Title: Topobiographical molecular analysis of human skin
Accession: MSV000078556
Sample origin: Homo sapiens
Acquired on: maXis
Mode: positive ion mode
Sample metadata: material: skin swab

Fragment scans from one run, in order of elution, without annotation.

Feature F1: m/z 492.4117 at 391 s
mz: 121.1015,133.0851,204.9497,261.2111,265.1678,305.2303,320.2021,375.2049,384.2361,392.7437,393.2466,406.0910,406.2482,483.8503,484.3504,484.8445,485.3632,486.3260,486.8252,487.3284,490.3046,490.8112
Intensity: 12.4,16.6,7.9,8.4,9.2,8.2,8.4,9.2,8.4,12.4,11.3,8.2,8.4,82.9,100.0,21.3,10.3,36.3,40.0,8.7,28.2,13.2

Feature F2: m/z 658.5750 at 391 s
mz: 96.9499,133.0826,177.1138,219.1290,221.1395,313.2033,315.2888,337.1035,364.7825,369.0787,389.2720,458.2865,493.6514,494.3055,524.8183,560.4075,626.4044,639.4720,641.4846,642.4924,643.4956,656.4882
Intensity: 14.1,20.9,18.1,14.7,32.2,15.3,22.0,20.3,17.5,14.7,16.9,15.3,14.7,15.3,15.8,14.7,14.7,18.1,100.0,26.6,18.6,39.5

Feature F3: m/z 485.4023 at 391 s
mz: 133.0859,163.0740,177.1096,232.1301,283.1710,384.2361,392.7458,395.2265,395.7269,465.3759,475.8376,476.8407,477.3404,477.8424,478.3466,479.3184,479.8174,482.4011,483.2921,483.4040,483.7943,483.8474
Intensity: 32.9,23.0,22.1,23.5,17.4,16.4,31.9,24.4,27.2,19.7,28.6,100.0,54.5,17.4,16.9,44.6,23.0,72.3,17.4,31.0,23.5,37.1

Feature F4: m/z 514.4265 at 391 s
mz: 133.0863,153.0905,203.1254,223.1264,249.0545,265.1609,291.1642,317.6998,414.7507,417.2340,436.9682,477.3282,479.2938,495.3810,505.8615,506.3636,506.8707,508.3417,508.8403,511.3356,512.3174,512.4083
Intensity: 25.5,9.9,8.9,9.6,8.9,11.3,10.9,9.6,16.6,12.9,10.3,9.3,9.9,14.9,100.0,45.7,27.1,23.8,55.3,11.6,12.6,17.9

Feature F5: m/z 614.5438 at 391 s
mz: 111.0820,126.1372,129.0660,177.1110,221.1404,249.1644,277.0867,309.0809,309.1940,415.2558,416.2524,467.2860,510.4107,516.3168,564.3824,594.3251,595.4391,597.4551,598.4672,599.4648,612.4677,612.9220
Intensity: 11.5,11.1,11.1,17.0,27.2,10.6,21.3,10.6,24.7,34.5,20.8,11.5,11.5,12.3,11.1,11.5,14.0,100.0,37.0,21.7,44.7,12.8

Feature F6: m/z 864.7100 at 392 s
mz: 89.0611,117.0917,177.1087,221.1339,253.0714,257.2555,265.1643,271.2681,296.1935,301.2733,319.1770,488.2371,658.9084,702.6365,776.1104,808.8249,842.7169,847.5922,848.5846,858.2103,861.6119,862.6184
Intensity: 30.4,45.6,34.2,35.4,30.4,31.6,38.0,45.6,30.4,54.4,27.8,27.8,36.7,30.4,36.7,27.8,30.4,100.0,83.5,27.8,67.1,74.6

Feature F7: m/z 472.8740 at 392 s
mz: 133.0849,177.1099,221.1334,233.0730,254.1376,261.1091,265.1653,362.2274,370.7361,373.2144,384.2345,443.3214,454.3472,461.8377,462.3396,462.8404,464.3123,464.8138,465.3118,470.3502,470.8526,471.3575
Intensity: 35.1,13.0,29.1,22.7,15.4,13.4,17.7,15.0,13.0,42.1,20.7,14.0,15.4,100.0,42.1,25.4,82.9,35.8,13.4,56.2,51.2,25.7

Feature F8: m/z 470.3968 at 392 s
mz: 133.0832,154.0871,233.0706,254.1385,257.8127,298.7449,362.2198,370.7343,371.2391,373.2078,428.7775,439.8159,451.3674,452.3747,461.8348,462.3382,462.8409,463.3359,464.3135,464.8151,468.2863,468.3961
Intensity: 21.1,6.1,6.9,9.5,6.1,8.7,6.3,12.2,8.7,12.4,9.3,7.7,8.7,6.3,100.0,23.7,12.4,9.9,43.4,12.2,17.7,10.3

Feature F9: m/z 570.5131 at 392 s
mz: 133.0856,144.0780,177.1111,184.2174,221.1387,225.1516,233.0754,243.1653,265.1661,283.1604,308.1972,315.2910,371.2261,472.7805,538.3389,552.4065,553.4287,554.4279,555.4386,556.4186,560.3492,568.4434
Intensity: 15.1,8.0,25.3,14.2,13.4,9.4,9.1,14.8,9.7,10.5,8.5,10.2,36.1,10.8,11.1,8.8,100.0,22.4,8.5,8.2,12.8,14.2

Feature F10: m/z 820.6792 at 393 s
mz: 113.1316,131.0660,133.0856,139.0745,151.1141,177.1133,178.1174,183.0981,205.1434,221.1363,237.1234,265.1694,281.1530,301.2720,310.1901,397.2386,485.3036,636.3856,803.5712,804.5736,817.5858,818.5891
Intensity: 13.0,12.6,31.9,13.5,12.6,51.7,20.3,12.6,12.6,23.7,12.6,16.9,12.6,29.0,12.6,15.0,18.4,13.5,100.0,40.6,67.1,27.5

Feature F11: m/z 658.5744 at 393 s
mz: 113.1388,133.0849,199.1139,221.1386,310.1880,315.2824,331.2097,342.8536,365.1362,372.6859,403.3391,443.2963,459.2820,460.2839,461.2828,616.9357,626.3849,637.8879,641.4805,642.4852,643.4922,656.4906
Intensity: 8.0,30.2,7.7,39.2,7.7,10.6,8.4,9.3,15.4,9.6,11.9,8.0,9.6,9.3,10.6,8.0,14.1,9.3,100.0,45.0,18.7,12.2

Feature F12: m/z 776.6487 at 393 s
mz: 93.0567,117.0861,133.0863,140.1222,177.1127,257.2456,265.1647,271.2648,301.2755,353.2207,397.2401,421.8763,548.5856,591.3616,599.2847,634.2669,671.4774,759.5450,760.5510,761.5668,773.5563,774.5671
Intensity: 17.7,19.9,42.6,17.0,26.9,19.1,22.0,22.7,31.2,31.2,19.9,19.1,17.7,18.4,17.7,19.1,23.4,100.0,45.4,33.3,57.4,43.3

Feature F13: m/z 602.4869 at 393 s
mz: 133.0854,154.1108,177.1122,233.0738,234.0835,261.1107,265.1399,289.1698,365.1350,366.1407,381.0980,419.2242,421.1374,518.3585,519.3699,560.3546,574.3792,575.5759,593.9180,594.4176,594.9152,596.8944
Intensity: 32.4,11.2,27.8,32.4,13.5,14.3,11.2,13.1,100.0,14.3,25.1,12.0,13.5,12.4,13.9,11.2,11.6,11.6,29.0,33.6,26.7,13.9

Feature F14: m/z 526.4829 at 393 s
mz: 124.0823,133.0863,177.1102,178.1167,192.1174,221.1394,243.1514,265.1602,271.2604,283.1766,315.2899,327.2006,328.2068,392.1726,421.3496,428.2548,494.8030,507.3851,508.3851,509.4005,510.4095,516.6876
Intensity: 8.6,19.5,31.0,14.4,8.6,20.8,15.0,13.4,15.3,15.6,16.6,46.0,29.7,9.6,9.6,9.9,13.7,9.3,16.9,100.0,36.7,9.3

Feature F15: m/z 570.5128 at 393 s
mz: 133.0845,177.1107,188.1012,199.1265,205.1548,210.1113,221.1390,279.2079,284.1433,284.1835,316.2964,337.1038,371.2270,372.2347,450.2729,480.8029,483.3070,551.4135,553.4279,554.4334,555.4283,568.4420
Intensity: 41.8,39.4,14.6,13.6,14.6,13.1,24.4,16.0,14.6,13.6,14.1,20.7,65.7,14.6,13.6,18.8,14.6,25.4,100.0,39.4,18.8,46.0

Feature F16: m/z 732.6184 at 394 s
mz: 133.0857,175.0972,177.1101,205.1389,213.2149,221.1357,257.2482,265.1620,271.2593,301.2724,309.1906,315.2870,389.3256,398.2403,441.2715,509.4097,547.3267,715.5170,716.5238,717.5289,729.5331,730.5331
Intensity: 51.7,10.8,32.1,16.5,20.1,19.2,24.0,32.1,18.6,19.5,15.0,15.9,11.4,13.2,20.7,12.6,32.1,100.0,47.7,13.8,57.7,58.6

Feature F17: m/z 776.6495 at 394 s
mz: 133.0836,153.1324,221.1388,233.0678,265.1587,271.2593,301.2625,333.3010,338.2158,374.0229,467.2862,472.7953,536.2034,589.5941,627.2459,634.2820,669.2639,759.5425,760.5496,762.9776,773.5627,774.5685
Intensity: 63.6,26.2,53.5,26.2,50.5,39.4,34.3,26.2,34.3,29.3,25.2,27.3,26.2,26.2,26.2,27.3,25.2,100.0,42.4,25.2,82.8,42.4

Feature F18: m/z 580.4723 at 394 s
mz: 133.0841,144.0732,155.0997,170.9779,270.2768,315.2992,322.2500,333.1976,361.1211,399.6857,483.2689,496.8641,501.2749,528.3958,530.8621,571.9016,572.0752,572.4043,572.9070,574.3745,574.8745,577.4242
Intensity: 45.5,16.9,16.3,15.2,19.7,15.7,14.1,18.5,27.5,14.6,22.5,14.6,14.6,15.2,14.6,100.0,14.6,87.1,24.2,28.1,20.8,31.5

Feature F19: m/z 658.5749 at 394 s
mz: 133.0873,159.0293,177.1095,189.0402,210.1113,221.1359,265.1590,310.1796,338.1793,365.1323,389.0564,459.2803,543.3708,561.4019,562.4022,637.8926,641.4800,642.4893,643.4910,644.4764,655.4062,656.4894
Intensity: 17.9,9.9,21.9,8.0,8.3,21.9,10.5,11.4,8.0,8.0,10.2,12.0,8.3,27.5,21.3,8.3,100.0,18.8,11.7,9.3,8.3,11.1

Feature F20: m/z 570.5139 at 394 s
mz: 111.1155,127.1489,133.0869,177.1111,199.1239,221.1401,265.1656,271.2641,295.6942,309.1918,315.2843,320.7685,353.2152,371.2273,537.3268,538.3322,538.8409,551.4578,553.4287,554.4350,555.4347,568.4431
Intensity: 6.0,6.9,9.9,17.7,8.3,20.2,13.4,7.1,8.0,9.9,6.0,6.7,11.5,25.0,6.4,7.3,7.3,7.1,100.0,30.8,16.6,15.9

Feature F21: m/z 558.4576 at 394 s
mz: 102.0677,113.0564,124.0867,133.0857,135.0966,155.0985,177.1093,261.1068,265.1668,289.1645,315.2941,377.2197,459.2950,462.7883,468.2753,541.3771,549.8888,550.3903,550.8875,551.3894,552.3624,556.4351
Intensity: 9.5,10.9,10.9,23.8,9.5,8.8,39.1,18.0,14.3,18.7,9.5,13.9,19.7,10.9,12.6,9.5,100.0,63.6,21.4,13.3,53.7,27.2

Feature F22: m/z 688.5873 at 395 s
mz: 133.0862,177.1122,221.1370,222.1434,257.2466,265.1654,267.1771,272.2699,301.2780,309.1904,315.2904,354.2195,397.2439,441.2662,503.3086,504.3032,539.4231,641.4883,671.4925,672.4996,685.5093,686.5212
Intensity: 19.3,26.1,18.4,7.2,9.7,11.8,7.7,7.5,9.7,9.9,11.4,12.1,8.9,9.4,25.1,8.7,7.5,7.2,100.0,32.8,18.8,8.2

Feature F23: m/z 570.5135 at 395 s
mz: 113.1309,133.0839,161.1173,164.1015,177.1132,210.1200,221.1382,239.1453,243.1501,265.1609,306.1447,315.2906,316.2921,365.1305,371.2260,469.2425,509.4085,538.8470,549.3238,553.4290,554.4335,555.4374
Intensity: 11.9,32.0,19.3,11.5,20.1,12.3,28.2,13.4,24.5,21.6,11.2,17.1,11.5,13.0,79.2,13.8,15.6,14.9,14.9,100.0,45.7,11.5

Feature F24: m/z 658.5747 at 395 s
mz: 133.0872,177.1138,183.2157,189.0377,221.1410,227.2333,265.1627,271.2583,309.1899,315.2927,353.2173,459.2758,460.2834,489.3122,554.4346,561.3984,562.4039,569.3392,598.4527,641.4853,642.4894,643.4934
Intensity: 18.2,22.6,9.8,8.2,15.1,9.8,22.6,10.0,10.5,13.5,16.8,25.9,14.0,7.7,10.3,17.9,11.2,7.7,7.7,100.0,49.2,19.1

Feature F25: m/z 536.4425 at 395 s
mz: 102.0689,111.1134,133.0852,295.6931,371.2457,377.2072,428.2596,436.7780,437.2788,483.8449,508.3467,517.3342,519.3632,519.8698,526.2740,527.8739,528.3757,528.8780,530.3578,530.8576,531.3560,533.3871
Intensity: 14.6,6.8,40.7,9.7,7.0,9.2,9.6,22.8,22.4,8.0,6.4,8.0,7.6,7.2,8.0,100.0,52.5,15.2,34.3,11.7,11.3,9.4

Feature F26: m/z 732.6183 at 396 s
mz: 127.1477,133.0848,145.1252,161.1122,177.1115,221.1378,265.1644,271.2606,309.1931,366.9924,395.3014,448.3553,491.4100,553.2667,572.5651,599.2994,624.3511,715.5183,716.5174,725.9943,729.5345,730.5388
Intensity: 31.1,48.4,19.7,19.7,27.0,21.3,19.7,24.6,30.3,22.1,22.9,27.0,35.3,21.3,22.1,20.5,22.1,48.4,25.4,27.0,100.0,58.2

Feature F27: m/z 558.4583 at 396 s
mz: 124.0823,131.0709,133.0855,177.1111,221.1383,333.1940,362.2200,365.1397,377.2142,381.3560,427.3008,459.2867,463.2560,487.3721,549.8865,550.3920,550.8914,551.3973,552.3714,552.8754,555.3124,556.4380
Intensity: 15.7,28.6,39.4,20.0,20.5,22.7,14.6,15.1,20.0,29.2,14.6,17.8,16.2,16.8,100.0,43.2,38.4,33.0,38.4,31.4,16.2,33.0

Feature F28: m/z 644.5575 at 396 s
mz: 117.0896,131.0677,133.0860,149.0597,177.1122,178.1118,221.1387,257.2471,265.1676,271.2602,301.2755,302.2825,309.1919,353.2212,415.2490,459.2785,562.3982,627.4667,628.4703,629.4744,641.4811,642.4802
Intensity: 7.8,8.0,26.4,8.7,44.3,12.2,20.3,18.4,22.8,11.8,8.9,7.8,9.4,10.4,7.7,16.7,12.0,100.0,38.8,12.0,19.7,23.5

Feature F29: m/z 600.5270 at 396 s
mz: 133.0861,134.0910,161.1158,177.1110,221.1379,257.2464,261.1044,265.1620,301.2721,315.2866,365.1331,366.1380,397.2383,415.2518,416.2562,502.8091,583.4417,584.4436,585.4431,593.9135,597.4548,598.4641
Intensity: 18.8,7.9,7.7,25.2,12.8,9.0,6.2,9.1,11.1,5.9,14.9,6.5,7.4,29.9,6.3,5.9,100.0,32.5,13.7,5.9,10.4,5.9

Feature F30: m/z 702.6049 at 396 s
mz: 117.0910,133.0856,177.1093,218.1060,221.1424,265.1641,271.2625,309.1941,315.2933,365.1338,397.2458,453.7562,503.3069,504.3161,587.4100,588.4263,605.4202,606.4260,684.5085,685.5098,686.5137,687.5176
Intensity: 13.0,28.2,37.3,10.9,15.8,15.5,13.4,12.0,14.4,40.1,12.0,10.9,27.1,13.4,16.2,10.9,74.7,15.1,12.7,100.0,55.6,25.4

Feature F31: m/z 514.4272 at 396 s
mz: 102.0711,133.0842,141.1653,177.1114,289.1655,320.7502,333.1976,377.2162,406.2498,414.7658,415.2667,417.2326,484.3429,505.8605,506.3647,506.8648,507.3572,508.3423,508.8418,509.3490,512.3240,512.4109
Intensity: 5.5,36.8,6.1,11.2,11.3,6.0,5.4,8.4,6.0,19.7,6.4,5.7,5.7,100.0,48.9,20.3,12.8,42.2,17.0,12.4,5.5,10.9

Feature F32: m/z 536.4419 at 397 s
mz: 102.0679,133.0853,145.0116,199.1240,199.1617,210.1171,221.1342,287.1442,321.1196,371.2389,377.2060,436.7744,437.2747,437.7772,439.2532,505.8617,527.8778,528.3756,528.8759,530.3522,530.8569,533.3874
Intensity: 11.4,38.4,13.8,17.6,10.7,11.8,15.6,13.8,12.8,12.4,14.5,18.0,13.1,15.6,14.5,14.2,100.0,88.9,21.8,52.9,43.9,21.8

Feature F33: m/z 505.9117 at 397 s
mz: 112.1196,133.0854,166.0891,177.1153,221.1392,232.1286,243.1409,254.1425,274.1899,365.2879,406.2480,406.7495,413.7520,414.7638,415.2606,417.2386,417.7425,472.2994,494.3074,497.3539,502.8285,504.2928
Intensity: 31.2,70.6,47.7,58.7,48.6,41.3,42.2,30.3,32.1,34.0,73.4,70.6,32.1,100.0,63.3,96.3,37.6,48.6,34.9,33.0,76.1,37.6

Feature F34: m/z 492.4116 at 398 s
mz: 111.0783,124.0809,133.0861,177.1111,188.1013,221.1390,265.1603,274.1827,295.6944,327.2072,377.2024,384.2367,384.7377,392.7462,395.2257,395.7293,483.8507,484.3507,484.8526,486.3260,486.8303,489.3678
Intensity: 6.1,5.7,25.6,7.0,7.6,6.2,6.0,5.6,7.4,6.4,5.6,12.2,6.0,19.5,14.5,5.6,100.0,50.9,22.5,35.7,21.3,5.7

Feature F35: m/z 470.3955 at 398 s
mz: 133.0861,177.1101,199.1241,243.1490,271.2641,274.1780,276.1556,362.2196,362.7232,370.7378,371.2319,373.2134,373.7161,451.3607,453.3194,461.8369,462.3381,462.8406,464.3164,464.8181,465.3158,468.3878
Intensity: 19.6,5.1,5.1,6.9,5.9,5.3,5.2,10.9,5.9,19.8,11.2,17.1,5.9,12.4,5.4,100.0,56.2,18.2,59.4,23.1,7.5,18.5

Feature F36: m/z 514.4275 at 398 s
mz: 133.0854,177.1096,257.2515,301.2697,327.2017,333.1827,406.2540,414.7580,415.2643,417.2396,495.3868,496.3911,505.8630,506.3639,506.8622,508.3455,508.8376,509.3435,511.4091,512.4149
Intensity: 16.8,4.7,2.0,2.1,3.9,3.6,3.5,5.6,2.0,2.9,31.9,8.7,26.3,12.0,4.1,9.6,5.2,2.3,2.3,100.0

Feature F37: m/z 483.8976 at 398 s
mz: 111.1192,133.0848,177.1089,221.1339,243.1510,276.1542,287.1747,295.6884,315.2863,384.2346,392.7483,393.2495,395.2224,395.7312,449.3270,450.2802,465.3800,466.3793,467.3854,475.3327,475.8388,478.8461
Intensity: 14.7,15.9,32.1,15.0,19.7,13.3,19.7,19.1,19.7,23.4,50.9,13.0,27.7,26.3,16.5,37.6,100.0,31.2,13.6,41.3,17.1,11.9

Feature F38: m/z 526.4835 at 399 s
mz: 113.1332,133.0862,175.0973,177.1127,195.1172,221.1356,227.2361,239.1501,254.1398,265.1621,271.2638,309.1959,315.2876,327.2011,328.2036,421.3592,494.3031,495.3496,507.3734,509.4051,510.4068,511.4107
Intensity: 3.9,4.3,3.0,13.1,3.5,6.1,3.2,3.1,3.5,6.5,5.1,3.0,11.0,44.6,8.4,3.3,3.4,2.3,2.6,100.0,39.1,11.8

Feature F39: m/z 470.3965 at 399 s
mz: 133.0873,177.1116,221.1394,283.1721,315.2962,362.2191,362.7204,370.7340,371.2346,373.2112,451.3622,452.3646,453.3278,453.8282,461.8357,462.3392,462.8427,463.3358,464.3146,464.8167,468.3881,470.3949
Intensity: 11.2,13.4,8.1,4.2,4.2,12.3,5.6,12.6,7.7,14.7,60.2,17.2,4.2,5.0,71.1,44.0,10.5,5.0,37.4,20.3,100.0,14.3

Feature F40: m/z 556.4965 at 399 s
mz: 133.0860,155.0997,177.1127,213.2240,221.1362,239.1485,283.1759,301.2751,315.2941,327.2038,371.2267,411.2120,450.2714,450.7758,458.7834,538.3189,539.4155,540.4143,549.8813,550.3989,553.4354,554.4318
Intensity: 17.2,19.3,22.3,15.1,24.4,15.1,18.5,12.6,19.7,16.0,25.6,11.8,17.6,19.3,37.0,11.8,100.0,33.2,15.1,19.3,34.9,25.2

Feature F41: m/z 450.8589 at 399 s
mz: 127.1478,133.0848,177.1126,221.1374,243.1511,254.1384,271.2609,340.2087,340.7119,348.7214,351.1980,351.7037,362.2211,439.8219,440.3219,440.8240,442.2999,442.8005,443.3013,448.3347,448.8359,449.3316
Intensity: 14.9,46.5,20.4,16.0,19.9,13.8,13.3,21.5,23.5,29.4,48.1,19.3,37.2,78.0,48.1,15.7,100.0,49.3,29.6,40.0,15.9,25.7

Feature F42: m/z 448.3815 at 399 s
mz: 177.1129,232.1297,257.2502,265.1603,283.1717,333.1849,340.2058,340.7054,348.7196,349.2205,351.1977,351.6976,365.2743,407.3424,431.3136,431.8173,439.8234,440.3262,440.8286,441.3235,442.2999,442.8040
Intensity: 13.2,7.3,10.9,8.1,7.6,8.4,35.5,19.5,32.2,15.4,48.3,9.9,6.9,7.1,12.6,12.6,100.0,73.9,27.4,11.6,74.4,34.7

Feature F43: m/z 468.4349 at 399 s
mz: 111.1197,113.1346,133.0858,134.0860,135.0822,169.1926,177.1119,213.2208,221.1384,243.1481,257.2490,265.1620,283.1745,284.1814,301.2715,340.2117,362.2192,362.7245,451.3622,452.3626,461.8341,465.3797
Intensity: 4.6,4.4,34.7,5.7,4.6,4.8,20.8,5.4,13.7,5.5,13.2,7.6,30.5,6.3,9.5,5.8,19.4,4.9,100.0,19.9,5.6,5.1

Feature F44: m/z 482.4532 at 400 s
mz: 113.1296,117.0921,133.0860,134.0914,141.1645,177.1106,195.1213,199.1244,221.1397,265.1608,271.2614,272.2650,283.1754,284.1787,315.2888,384.2330,384.7435,421.3546,450.2785,465.3774,466.3825,467.3822
Intensity: 2.7,3.2,24.2,3.7,2.4,13.3,4.7,3.1,5.8,2.7,6.9,2.9,37.7,8.3,4.3,6.3,2.7,2.8,5.7,100.0,20.8,4.0

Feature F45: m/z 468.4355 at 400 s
mz: 133.0855,169.1926,177.1113,199.1260,213.2251,221.1387,239.1568,243.1495,257.2470,265.1624,283.1753,284.1804,301.2741,309.1895,362.2228,362.7228,451.3620,452.3655,453.3673,459.2748,461.8305,462.3371
Intensity: 47.2,5.6,42.9,7.0,5.8,14.4,7.9,8.8,18.5,21.4,29.7,5.2,5.2,7.7,24.3,5.9,100.0,39.8,6.6,6.2,7.8,6.7

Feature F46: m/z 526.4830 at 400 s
mz: 117.0906,127.1459,133.0843,173.1520,177.1117,183.2107,185.2190,221.1406,222.1416,271.2619,272.2636,315.2849,327.2012,328.2038,397.2448,403.3333,421.3489,428.2556,465.3814,509.4034,510.4089,511.4057
Intensity: 4.1,4.4,28.4,3.7,11.1,7.1,4.4,11.4,4.9,7.1,4.7,10.1,34.5,8.8,5.6,4.4,4.7,3.8,3.9,100.0,36.8,7.1

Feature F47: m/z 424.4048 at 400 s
mz: 117.0874,117.8805,133.0849,151.0936,155.0972,169.1927,175.1473,177.1099,178.1161,213.2260,221.1396,227.2369,239.1475,240.1530,257.2440,301.2747,318.1925,363.3124,407.3380,408.3358,409.3413,415.2548
Intensity: 5.0,3.9,28.0,6.1,3.7,5.8,4.7,15.0,6.1,5.9,13.0,4.3,32.5,8.0,5.4,7.9,9.2,4.7,100.0,22.2,5.9,3.9

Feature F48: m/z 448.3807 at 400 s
mz: 131.0706,133.0865,177.1097,210.1142,217.1000,232.1276,340.2097,340.7106,348.7227,349.2224,351.1987,351.7031,419.2341,431.3104,439.8237,440.3245,440.8316,441.3209,442.2998,442.8059,443.3032,445.3371
Intensity: 8.6,9.0,11.0,9.2,7.2,14.3,29.1,7.7,17.8,22.8,25.0,7.9,7.0,8.6,100.0,57.0,9.4,8.3,58.4,28.9,8.5,11.2

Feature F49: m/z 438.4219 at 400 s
mz: 111.1176,117.0906,124.0801,131.0665,133.0856,134.0900,177.1120,195.1255,199.1250,221.1375,239.1482,240.1520,265.1611,271.2584,309.1859,315.2963,340.7127,397.2488,417.2508,417.7482,421.3498,422.3589
Intensity: 6.7,7.1,8.2,7.5,30.4,10.8,28.4,12.9,13.4,6.2,93.5,8.6,6.5,13.4,8.6,9.1,9.0,8.8,12.3,6.3,100.0,27.1

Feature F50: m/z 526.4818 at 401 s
mz: 133.0862,141.1650,173.1530,177.1122,199.1243,221.1375,239.1455,243.1496,265.1678,271.2621,272.2677,309.1976,315.2884,316.2976,327.2025,328.2047,505.3069,505.8038,509.4030,510.4091,511.4073,512.4080
Intensity: 24.7,5.5,6.4,12.4,3.9,12.9,5.1,4.8,7.7,6.9,5.3,5.2,9.0,4.5,45.8,12.9,4.2,4.6,100.0,39.3,7.6,4.4

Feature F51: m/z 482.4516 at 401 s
mz: 103.0858,113.1297,117.0927,124.0846,133.0873,141.1631,177.1102,183.2109,195.1163,221.1383,227.2365,265.1616,271.2638,283.1745,284.1761,285.1841,315.2800,450.7848,465.3791,466.3840,467.3848,468.3960
Intensity: 4.0,5.0,5.0,3.9,18.6,3.7,11.2,6.0,4.0,9.6,4.1,4.4,7.7,61.2,8.6,4.1,6.5,5.3,100.0,26.9,10.0,4.3

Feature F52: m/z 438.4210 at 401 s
mz: 133.0859,155.1016,177.1134,215.0979,221.1373,222.1398,231.1725,239.1498,240.1565,265.1239,265.1624,269.9534,271.2529,315.2908,340.2055,353.2324,406.2540,407.2636,421.3520,421.4315,422.3555,423.3564
Intensity: 21.7,7.2,9.7,6.3,13.3,12.8,6.0,95.7,29.5,6.8,6.3,6.3,6.5,15.0,11.6,7.0,6.8,6.5,100.0,7.5,40.6,7.2

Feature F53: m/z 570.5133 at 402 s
mz: 127.1449,131.0689,133.0855,134.0882,177.1112,178.1162,183.2132,199.1242,221.1402,265.1631,271.2631,272.2625,283.1751,309.1887,315.2925,353.2160,359.3169,371.2268,372.2301,553.4306,554.4356,555.4410
Intensity: 4.5,3.6,22.4,4.8,21.1,3.3,4.0,3.3,9.7,7.2,8.1,3.6,4.1,6.8,6.7,3.8,3.9,49.0,5.5,100.0,37.0,6.8

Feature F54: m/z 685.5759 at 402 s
mz: 117.0910,127.1465,131.0683,133.0853,175.0970,177.1112,183.2120,221.1394,222.1488,227.2332,265.1656,271.2641,309.1852,315.2880,316.2980,328.1984,353.2170,397.2439,415.2526,503.3051,554.4319,641.4874
Intensity: 29.2,19.5,31.8,61.0,31.8,71.3,44.6,77.4,19.0,27.2,33.8,93.4,40.5,84.6,20.5,21.0,42.1,29.2,17.4,100.0,19.0,17.9

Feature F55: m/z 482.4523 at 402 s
mz: 127.1509,133.0849,144.0780,177.1122,178.1141,183.2078,195.1232,221.1380,243.1448,265.1634,271.2626,283.1748,284.1745,315.2885,353.2122,362.2201,384.2383,421.3496,465.3771,466.3819,467.3821,468.3915
Intensity: 2.7,25.9,2.7,9.4,5.0,4.3,4.1,9.0,6.1,3.6,6.7,52.3,11.6,10.3,3.3,3.7,3.2,7.1,100.0,31.3,7.2,4.8

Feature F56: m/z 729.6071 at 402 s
mz: 113.1319,133.0859,175.1120,177.1109,183.2118,219.1221,221.1372,222.1395,223.1553,227.2381,265.1651,271.2646,309.1921,315.2884,316.2869,353.2140,403.3340,442.2787,447.3757,503.3006,547.3342,548.3300
Intensity: 24.2,87.1,20.2,100.0,43.3,19.7,67.4,21.9,19.1,18.5,38.2,29.8,29.2,80.3,21.3,30.3,30.9,18.0,21.9,18.5,63.5,27.5

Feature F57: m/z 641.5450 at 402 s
mz: 133.0856,135.0992,161.1167,177.1116,178.1116,221.1384,265.1621,271.2594,309.1924,315.2882,325.1981,326.2018,337.1036,338.1086,353.2117,354.2137,359.3184,371.2294,415.2537,459.2817,460.2798,461.2971
Intensity: 29.3,6.6,6.6,29.2,9.3,23.3,16.4,11.7,10.7,13.5,100.0,29.2,76.5,27.7,8.0,6.2,6.0,10.0,9.1,35.3,8.9,6.9

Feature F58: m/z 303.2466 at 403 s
mz: 89.0261,93.0682,101.9544,111.1186,117.0189,122.0597,135.0278,145.0853,146.0925,149.1324,173.0787,201.1487,202.1502,219.1616,247.1537,248.0235,249.0453,301.1541
Intensity: 2.9,2.9,3.2,3.4,3.7,4.1,3.7,100.0,10.9,3.1,5.3,13.6,5.4,2.8,3.2,3.2,3.4,3.2

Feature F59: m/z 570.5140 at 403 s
mz: 105.0757,133.0848,134.0881,177.1121,178.1133,183.2093,221.1382,222.1417,239.1449,265.1652,283.1773,315.2887,316.2858,327.1999,353.2178,371.2264,372.2305,373.2322,509.4021,553.4313,554.4330,555.4399
Intensity: 2.3,20.5,5.0,11.9,4.1,7.4,11.9,2.3,2.5,5.5,6.2,9.1,2.8,2.6,4.8,46.0,14.5,2.9,3.1,100.0,27.6,6.1

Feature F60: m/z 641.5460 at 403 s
mz: 113.1323,117.0915,127.1492,133.0866,177.1107,183.2097,221.1376,265.1610,271.2587,309.1897,315.2874,316.2993,325.1975,326.2018,327.2043,337.1036,338.1053,341.1759,353.2181,371.2273,459.2778,460.2777
Intensity: 7.5,11.9,7.0,44.1,22.8,10.8,25.4,8.4,16.4,9.5,25.9,9.7,89.1,28.7,9.4,100.0,21.7,10.5,7.6,8.0,32.9,11.2

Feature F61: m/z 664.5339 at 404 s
mz: 125.0566,133.0826,145.0870,163.0764,177.1132,321.1732,325.2006,326.2074,365.1353,384.8208,436.8772,490.0668,495.1949,497.8444,502.8568,504.3828,507.2358,540.7161,568.8604,644.4919,660.5387,661.5236
Intensity: 6.7,5.8,5.1,6.5,6.3,5.6,68.2,13.2,100.0,5.3,6.0,5.6,5.8,5.3,7.0,6.0,5.1,5.8,5.6,6.5,13.9,16.0

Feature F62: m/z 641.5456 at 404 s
mz: 89.0574,117.0936,133.0866,175.0955,177.1113,183.2129,221.1394,227.2322,265.1630,271.2617,283.1773,309.1913,315.2899,325.1979,326.1986,337.1037,338.1096,353.2127,397.2386,441.2775,459.2774,553.4261
Intensity: 21.3,15.2,53.8,14.4,71.5,14.8,38.6,14.8,48.4,36.1,12.3,14.1,40.1,100.0,17.3,89.1,27.8,13.4,18.8,12.3,58.5,14.4

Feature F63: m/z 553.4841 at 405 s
mz: 133.0857,134.0874,146.1019,177.1119,183.2092,195.1222,205.0923,219.1204,221.1377,239.1456,265.1646,271.2620,283.1743,309.1887,315.2874,316.2943,327.2023,371.2269,372.2316,401.9112,465.3852,510.4116
Intensity: 54.8,16.6,8.2,44.8,51.7,10.7,8.8,9.7,22.9,13.5,19.8,32.0,27.3,14.4,29.5,8.8,15.4,100.0,22.3,8.2,11.0,8.2
